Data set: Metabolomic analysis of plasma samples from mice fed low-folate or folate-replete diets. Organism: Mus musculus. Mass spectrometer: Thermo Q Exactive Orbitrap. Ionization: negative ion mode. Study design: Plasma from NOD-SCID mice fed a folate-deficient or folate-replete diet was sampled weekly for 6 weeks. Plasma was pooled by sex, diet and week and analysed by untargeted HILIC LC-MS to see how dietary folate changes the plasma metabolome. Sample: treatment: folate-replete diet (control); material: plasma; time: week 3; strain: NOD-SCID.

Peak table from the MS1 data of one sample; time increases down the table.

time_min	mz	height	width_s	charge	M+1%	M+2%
7.44	868.411	4.9e4	19	-	-	-
7.44	364.085	3.9e4	13	-	-	-
7.44	355.099	3.1e4	38	-	-	-
7.46	298.094	1.0e5	13	-	-	-
7.46	175.073	9.7e4	12	-	-	-
7.46	294.036	4.7e4	12	-	-	-
7.46	276.110	4.1e4	18	-	-	-
7.46	244.120	4.1e4	85	-	-	-
7.48	288.022	1.4e5	12	-	-	-
7.48	251.102	1.2e5	12	-	-	-
7.48	257.116	7.2e4	11	-	-	-
7.48	132.067	7.1e4	15	-	-	-
7.48	134.973	5.8e4	38	-	-	-
7.48	119.067	5.2e4	12	-	-	-
7.48	411.091	3.6e4	39	-	-	-
7.48	260.013	3.3e4	12	-	-	-
7.50	292.892	1.4e5	55	-	-	-
7.50	227.093	5.5e4	124	-	-	-
7.50	300.073	4.1e4	13	-	-	-
7.52	310.903	7.4e4	57	-	-	-
7.52	967.356	4.0e4	17	-	-	-
7.54	925.230	4.0e4	17	-	-	-
7.54	154.049	3.2e4	12	-	-	-
7.56	386.183	4.8e4	79	-	-	-
7.56	215.104	3.4e4	20	-	-	-
7.58	317.113	3.1e4	6	-	-	-
7.60	187.109	3.3e5	14	-	-	-
7.60	242.104	4.0e4	84	-	-	-
7.60	328.156	4.0e4	76	-	-	-
7.62	966.801	3.0e5	24	-	-	-
7.62	151.062	2.1e5	12	-	-	-
7.62	967.134	9.5e4	21	-	-	-
7.62	333.013	5.8e4	12	-	-	-
7.62	308.082	5.7e4	20	-	-	-
7.62	94.983	4.2e4	18	-	-	-
7.62	215.141	3.9e4	13	-	-	-
7.62	159.030	3.8e4	27	-	-	-
7.64	967.023	1.9e5	19	-	-	-
7.64	376.072	1.2e5	15	1	27	-
7.64	869.519	1.2e5	9	2	161	-
7.64	203.052	7.9e4	18	-	-	-
7.64	861.557	5.8e4	39	-	-	-
7.64	308.014	5.5e4	21	-	-	-
7.64	342.136	4.4e4	139	-	-	-
7.64	413.137	4.4e4	19	-	-	-
7.64	306.077	3.5e4	51	-	-	-
7.64	431.107	3.2e4	12	-	-	-
7.64	396.866	3.2e4	18	-	-	-
7.66	887.566	2.1e5	78	-	-	-
7.66	790.653	6.5e4	21	-	-	-
7.66	249.008	5.6e4	15	-	-	-
7.66	258.016	4.8e4	18	-	-	-
7.66	337.899	3.6e4	58	-	-	-
7.68	966.690	3.4e5	34	-	-	-
7.68	870.321	6.2e4	33	-	-	-
7.68	421.080	4.9e4	15	-	-	-
7.68	372.095	4.8e4	19	-	-	-
7.68	213.187	3.8e4	56	-	-	-
7.68	361.142	3.8e4	9	-	-	-
7.68	427.088	3.6e4	13	-	-	-
7.70	179.057	3.9e5	34	-	-	-
7.70	132.031	8.6e4	15	-	-	-
7.70	586.181	7.3e4	8	-	-	-
7.70	432.010	6.6e4	15	-	-	-
7.70	269.000	6.1e4	15	-	-	-
7.70	181.064	5.5e4	13	-	-	-
7.70	414.000	4.6e4	15	-	-	-
7.70	236.025	3.6e4	19	-	-	-
7.70	192.099	3.1e4	12	-	-	-
7.72	189.091	3.4e5	13	-	-	-
7.72	163.041	2.4e5	13	-	-	-
7.72	287.125	2.2e5	18	1	11	-
7.72	401.183	1.7e5	14	-	-	-
7.72	405.105	1.5e5	13	1	24	-
7.72	403.178	1.3e5	13	-	-	-
7.72	119.050	1.2e5	13	-	-	-
7.72	217.120	1.1e5	11	-	-	-
7.72	269.115	9.8e4	20	-	-	-
7.72	594.212	7.9e4	14	1	31	82
7.72	349.152	5.1e4	19	-	-	-
7.72	341.162	5.0e4	13	-	-	-
7.72	271.094	4.5e4	22	-	-	-
7.72	98.398	3.8e4	40	-	-	-
7.72	966.019	3.6e4	15	-	-	-
7.74	168.078	2.6e5	15	-	-	-
7.74	966.356	2.6e5	28	-	-	-
7.74	119.035	1.8e5	15	-	-	-
7.74	399.098	1.8e5	12	1	21	-
7.74	208.994	1.5e5	13	-	-	-
7.74	415.133	1.0e5	14	-	-	-
7.74	172.071	7.9e4	12	-	-	-
7.74	869.418	6.5e4	28	1	65	-
7.74	252.069	5.2e4	20	-	-	-
7.74	342.168	4.6e4	25	-	-	-
7.74	392.148	4.5e4	12	-	-	-
7.74	362.019	4.3e4	13	-	-	-
7.74	219.172	4.1e4	53	-	-	-
7.74	363.057	3.6e4	12	-	-	-
7.76	212.076	3.0e5	17	1	18	-
7.76	869.719	2.4e5	26	2	57	-
7.76	966.245	2.2e5	21	3	189	-
7.76	242.042	1.8e5	19	-	-	-
7.76	286.971	1.4e5	13	-	-	-
7.76	218.023	1.1e5	17	-	-	-
7.76	409.125	9.4e4	12	-	-	-
7.76	604.239	5.8e4	9	-	-	-
7.76	369.111	5.6e4	21	-	-	-
7.76	304.982	5.3e4	14	-	-	-
7.76	302.137	5.2e4	13	-	-	-
7.76	302.056	4.1e4	11	-	-	-
7.76	207.997	4.1e4	9	-	-	-
7.76	342.044	3.9e4	12	-	-	-
7.76	401.158	3.8e4	20	-	-	-
7.76	384.001	3.6e4	17	-	-	-
7.76	937.634	3.3e4	15	-	-	-
7.76	186.115	3.3e4	118	-	-	-
7.78	966.467	3.7e5	31	-	-	-
7.78	966.912	2.6e5	24	-	-	-
7.78	360.124	1.5e5	28	-	-	-
7.78	966.134	8.8e4	25	-	-	-
7.78	381.204	6.3e4	75	-	-	-
7.78	790.471	5.7e4	12	-	-	-
7.78	235.122	4.7e4	59	-	-	-
7.78	155.002	4.6e4	13	-	-	-
7.78	227.104	4.2e4	46	-	-	-
7.78	253.020	4.0e4	17	-	-	-
7.78	330.998	3.7e4	13	-	-	-
7.78	406.904	3.4e4	31	-	-	-
7.78	285.975	3.1e4	9	-	-	-
7.80	869.920	2.3e5	25	-	-	-
7.80	869.819	2.3e5	27	-	-	-
7.80	215.093	1.3e5	37	-	-	-
7.80	968.357	6.1e4	9	-	-	-
7.82	869.619	1.8e5	37	2	76	-
7.82	967.246	7.8e4	24	-	-	-
7.82	289.105	5.7e4	27	-	-	-
7.84	212.024	2.9e5	14	-	-	-
7.84	201.077	7.2e4	148	-	-	-
7.88	351.200	5.0e4	12	-	-	-
7.88	790.562	4.4e4	21	-	-	-
7.88	968.247	4.0e4	23	-	-	-
7.90	341.173	1.3e5	12	-	-	-
7.90	246.099	9.3e4	10	-	-	-
7.90	324.073	7.8e4	20	-	-	-
7.90	363.155	4.4e4	10	-	-	-
7.92	304.081	4.0e4	10	-	-	-
7.94	219.052	3.5e5	13	1	9	-
7.94	141.017	7.1e4	12	-	-	-
7.94	216.088	6.0e4	12	-	-	-
7.94	94.982	5.6e4	18	-	-	-
7.94	160.098	5.2e4	11	-	-	-
7.94	159.078	4.5e4	14	-	-	-
7.94	135.045	4.1e4	142	-	-	-
7.94	262.130	3.2e4	8	-	-	-
7.96	222.099	2.8e5	11	1	9	10
7.96	158.119	5.1e4	12	-	-	-
7.96	327.161	4.0e4	12	-	-	-
7.96	88.041	3.5e4	38	-	-	-
7.96	300.121	3.3e4	50	-	-	-
7.96	246.982	3.2e4	10	-	-	-
7.98	290.069	5.9e4	12	-	-	-
7.98	968.582	4.4e4	12	-	-	-
7.98	967.356	3.5e4	12	-	-	-
8.00	216.100	7.0e4	14	-	-	-
8.02	293.069	3.3e4	14	-	-	-
8.04	259.076	3.5e4	10	-	-	-
8.04	94.984	3.1e4	18	-	-	-
8.06	242.115	1.5e5	18	1	12	-
8.06	343.116	1.1e5	11	-	-	-
8.06	206.031	5.1e4	20	-	-	-
8.06	299.069	5.0e4	12	-	-	-
8.06	132.067	3.7e4	18	-	-	-
8.06	202.084	3.7e4	10	-	-	-
8.06	225.089	3.4e4	17	-	-	-
8.10	283.030	3.7e5	14	1	6	-
8.10	366.110	1.4e5	11	-	-	-
8.10	360.012	1.4e5	16	-	-	-
8.10	215.033	1.2e5	17	-	-	-
8.10	282.034	9.6e4	14	-	-	-
8.10	313.069	6.9e4	13	-	-	-
8.10	251.078	5.6e4	10	-	-	-
8.10	148.992	4.4e4	12	-	-	-
8.12	301.105	2.0e5	11	-	-	-
8.12	438.986	9.4e4	16	1	21	-
8.12	194.940	7.8e4	26	-	-	-
8.12	177.077	5.6e4	13	-	-	-
8.12	175.073	5.4e4	21	-	-	-
8.12	153.017	4.7e4	13	-	-	-
8.12	379.070	3.6e4	16	-	-	-
8.14	88.004	3.8e4	40	-	-	-
8.14	140.979	3.5e4	37	-	-	-
8.16	342.121	1.3e5	11	-	-	-
8.16	137.987	6.5e4	16	-	-	-
8.16	203.093	6.2e4	14	-	-	-
8.16	114.020	6.0e4	19	-	-	-
8.16	239.104	4.9e4	19	-	-	-
8.18	132.031	2.5e5	17	-	-	-
8.18	276.055	8.0e4	12	-	-	-
8.18	220.083	4.0e4	12	-	-	-
8.18	162.041	3.4e4	14	-	-	-
8.20	80.965	3.5e5	416	-	-	-
8.20	358.881	5.4e4	24	-	-	-
8.20	195.075	4.0e4	10	-	-	-
8.20	352.148	3.4e4	10	-	-	-
8.22	96.978	1.8e5	417	-	-	-
8.22	344.103	7.3e4	11	-	-	-
8.22	146.083	6.8e4	27	-	-	-
8.22	159.042	5.9e4	11	-	-	-
8.22	134.973	5.1e4	26	-	-	-
8.22	190.036	4.6e4	37	-	-	-
8.22	205.084	4.2e4	20	-	-	-
8.22	312.012	3.3e4	27	-	-	-
8.24	102.056	1.7e5	14	-	-	-
8.24	338.005	1.5e5	10	-	-	-
8.24	175.062	1.1e5	13	-	-	-
8.24	987.139	7.1e4	13	-	-	-
8.24	298.914	7.0e4	39	-	-	-
8.24	122.968	6.4e4	33	-	-	-
8.24	228.932	4.5e4	19	-	-	-
8.24	204.031	4.0e4	13	-	-	-
8.24	204.914	4.0e4	27	-	-	-
8.26	162.961	7.6e4	24	-	-	-
8.26	171.078	4.5e4	13	-	-	-
8.26	320.896	3.7e4	21	-	-	-
8.28	287.053	3.0e5	12	1	12	-
8.28	111.020	1.4e5	12	-	-	-
8.28	254.016	6.9e4	25	-	-	-
8.28	167.012	6.8e4	13	-	-	-
8.28	329.125	5.6e4	84	-	-	-
8.28	188.940	4.7e4	27	-	-	-
8.28	186.021	4.2e4	8	-	-	-
8.28	260.115	3.5e4	7	-	-	-
8.28	170.053	3.2e4	9	-	-	-
8.30	206.047	1.1e5	30	-	-	-
8.30	255.954	5.7e4	7	-	-	-
8.30	184.062	5.3e4	144	-	-	-
8.30	396.973	3.7e4	5	-	-	-
8.30	396.168	3.6e4	44	-	-	-
8.30	231.088	3.4e4	103	-	-	-
8.32	359.099	9.5e4	9	-	-	-
8.32	229.072	6.7e4	56	-	-	-
8.32	264.920	6.2e4	9	-	-	-
8.32	214.073	4.5e4	11	-	-	-
8.32	341.148	4.4e4	15	-	-	-
8.32	233.104	3.8e4	18	-	-	-
8.32	266.918	3.1e4	9	-	-	-
8.33	807.383	1.2e5	16	-	-	-
8.33	140.072	1.2e5	137	-	-	-
8.33	888.324	8.4e4	8	-	-	-
8.33	133.015	5.7e4	18	-	-	-
8.33	413.144	4.7e4	6	-	-	-
8.33	267.097	4.6e4	9	-	-	-
8.33	287.126	4.4e4	18	-	-	-
8.33	358.199	3.9e4	20	-	-	-
8.33	167.009	3.8e4	8	-	-	-
8.35	189.004	4.0e5	9	-	-	-
8.35	195.052	3.7e5	12	-	-	-
8.35	168.019	2.9e5	11	-	-	-
8.35	338.053	1.7e5	14	1	19	-
8.35	173.082	1.2e5	12	-	-	-
8.35	249.783	1.2e5	6	-	-	-
8.35	807.020	1.1e5	11	-	-	-
8.35	152.996	9.2e4	9	-	-	-
8.35	247.784	7.7e4	6	-	-	-
8.35	807.565	5.9e4	20	-	-	-
8.35	887.619	5.4e4	14	-	-	-
8.35	740.100	5.3e4	12	-	-	-
8.35	305.082	4.9e4	13	-	-	-
8.35	159.030	4.0e4	22	-	-	-
8.37	166.014	2.6e5	9	-	-	-
8.37	357.032	1.7e5	7	-	-	-
8.37	182.032	1.1e5	9	-	-	-
8.37	986.581	1.0e5	9	-	-	-
8.37	359.049	9.1e4	11	-	-	-
8.37	124.015	9.0e4	12	-	-	-
8.37	251.781	7.6e4	6	-	-	-
8.37	201.052	4.9e4	7	-	-	-
8.37	205.072	4.1e4	33	-	-	-
8.37	299.026	3.9e4	9	-	-	-
8.37	223.135	3.3e4	101	-	-	-
8.39	167.852	3.7e5	7	-	-	-
8.39	807.110	1.9e5	15	-	-	-
8.39	267.748	1.9e5	6	-	-	-
8.39	171.848	1.7e5	7	-	-	-
8.39	211.002	1.6e5	9	-	-	-
8.39	739.933	1.4e5	9	-	-	-
8.39	887.722	1.0e5	7	-	-	-
8.39	269.746	9.9e4	8	-	-	-
8.39	413.072	8.5e4	8	-	-	-
8.39	258.783	7.9e4	6	-	-	-
8.39	807.475	7.7e4	22	-	-	-
8.39	378.110	6.0e4	8	-	-	-
8.39	260.781	4.4e4	5	-	-	-
8.39	219.172	3.7e4	32	-	-	-
8.39	256.785	3.7e4	5	-	-	-
8.41	224.763	3.5e5	7	-	-	-
8.41	103.004	1.9e5	11	-	-	-
8.41	807.293	1.9e5	15	-	-	-
8.41	220.767	1.8e5	8	-	-	-
8.41	807.201	1.2e5	22	-	-	-
8.41	167.029	1.2e5	8	-	-	-
8.41	331.054	1.2e5	8	-	-	-
8.41	347.048	1.1e5	8	-	-	-
8.41	179.019	1.1e5	11	-	-	-
8.41	327.058	9.1e4	20	-	-	-
8.41	226.761	8.6e4	7	-	-	-
8.41	265.750	8.2e4	6	-	-	-
8.41	90.972	7.8e4	50	-	-	-
8.41	739.850	6.5e4	13	-	-	-
8.41	363.024	4.3e4	15	-	-	-
8.41	986.468	4.2e4	19	-	-	-
8.41	88.041	4.1e4	15	-	-	-
8.41	284.984	4.0e4	7	-	-	-
8.41	122.033	3.4e4	37	-	-	-
8.43	303.059	3.6e5	8	1	8	-
8.43	334.992	2.4e5	12	1	15	-
8.43	337.064	2.1e5	7	-	-	-
8.43	127.898	1.6e5	103	-	-	-
8.43	368.126	1.5e5	11	-	-	-
8.43	333.070	1.4e5	7	-	-	-
8.43	325.041	9.2e4	7	-	-	-
8.43	806.928	8.7e4	8	-	-	-
8.43	332.126	8.4e4	11	-	-	-
8.43	346.081	7.0e4	9	-	-	-
8.43	739.767	6.6e4	12	-	-	-
8.43	369.122	5.0e4	11	-	-	-
8.43	350.657	4.6e4	11	-	-	-
8.43	304.708	4.4e4	9	-	-	-
8.43	305.709	3.1e4	8	-	-	-
8.45	888.123	1.9e5	13	-	-	-
8.45	888.023	1.9e5	13	-	-	-
8.45	97.004	1.8e5	11	-	-	-
8.45	324.099	1.5e5	8	-	-	-
8.45	315.057	1.3e5	7	-	-	-
8.45	353.091	6.9e4	11	-	-	-
8.45	191.057	6.8e4	15	-	-	-
8.45	308.707	5.7e4	12	-	-	-
8.45	740.016	5.4e4	21	-	-	-
8.45	306.708	5.2e4	12	-	-	-
8.45	310.706	3.7e4	9	-	-	-
8.45	353.037	3.5e4	7	-	-	-
8.45	299.013	3.5e4	6	-	-	-
8.47	213.784	4.1e5	7	-	-	-
8.47	215.782	2.9e5	7	-	-	-
8.47	322.084	2.6e5	15	-	-	-
8.47	211.787	2.2e5	7	-	-	-
8.47	238.008	1.8e5	15	-	-	-
8.47	248.946	1.7e5	13	-	-	-
8.47	246.948	1.7e5	12	-	-	-
8.47	887.924	1.7e5	7	-	-	-
8.47	259.732	1.4e5	6	-	-	-
8.47	293.049	1.4e5	6	-	-	-
8.47	309.064	1.3e5	7	-	-	-
8.47	315.985	1.3e5	11	-	-	-
8.47	257.734	1.2e5	6	-	-	-
8.47	888.223	1.2e5	7	-	-	-
8.47	986.804	1.1e5	18	-	-	-
8.47	182.811	1.1e5	11	-	-	-
8.47	394.959	9.7e4	11	-	-	-
8.47	256.736	8.4e4	8	-	-	-
8.47	333.996	8.2e4	11	-	-	-
8.47	304.681	7.2e4	6	-	-	-
8.47	352.657	6.2e4	9	-	-	-
8.47	346.119	6.2e4	8	-	-	-
8.47	157.012	5.9e4	6	-	-	-
8.47	313.024	5.1e4	5	-	-	-
8.47	260.943	4.8e4	7	-	-	-
8.47	258.945	4.7e4	7	-	-	-
8.47	308.996	4.4e4	11	-	-	-
8.47	386.974	3.4e4	23	-	-	-
8.49	260.731	2.9e5	8	-	-	-
8.49	258.733	2.5e5	7	-	-	-
8.49	218.779	2.3e5	11	-	-	-
8.49	140.920	1.5e5	11	-	-	-
8.49	142.918	1.4e5	12	-	-	-
8.49	255.823	1.0e5	5	-	-	-
8.49	214.957	8.9e4	8	-	-	-
8.49	307.048	8.7e4	7	-	-	-
8.49	236.938	8.6e4	7	-	-	-
8.49	264.727	8.0e4	6	-	-	-
8.49	306.679	6.0e4	6	-	-	-
8.49	302.683	5.8e4	6	-	-	-
8.49	261.730	5.4e4	5	-	-	-
8.49	354.656	5.0e4	8	-	-	-
8.49	96.009	4.1e4	31	-	-	-
8.51	212.786	2.8e5	9	-	-	-
8.51	344.147	2.5e5	9	1	20	-
8.51	262.729	1.7e5	9	-	-	-
8.51	214.996	1.7e5	7	-	-	-
8.51	173.829	1.6e5	11	-	-	-
8.51	192.989	1.6e5	7	-	-	-
8.51	220.777	1.0e5	8	-	-	-
8.51	262.996	7.9e4	12	-	-	-
8.51	216.993	6.6e4	6	-	-	-
8.51	201.803	5.9e4	7	-	-	-
8.51	339.003	4.5e4	6	-	-	-
8.51	349.005	4.4e4	5	-	-	-
8.51	426.088	4.1e4	6	-	-	-
8.51	269.962	3.4e4	7	-	-	-
8.51	243.099	3.4e4	9	-	-	-
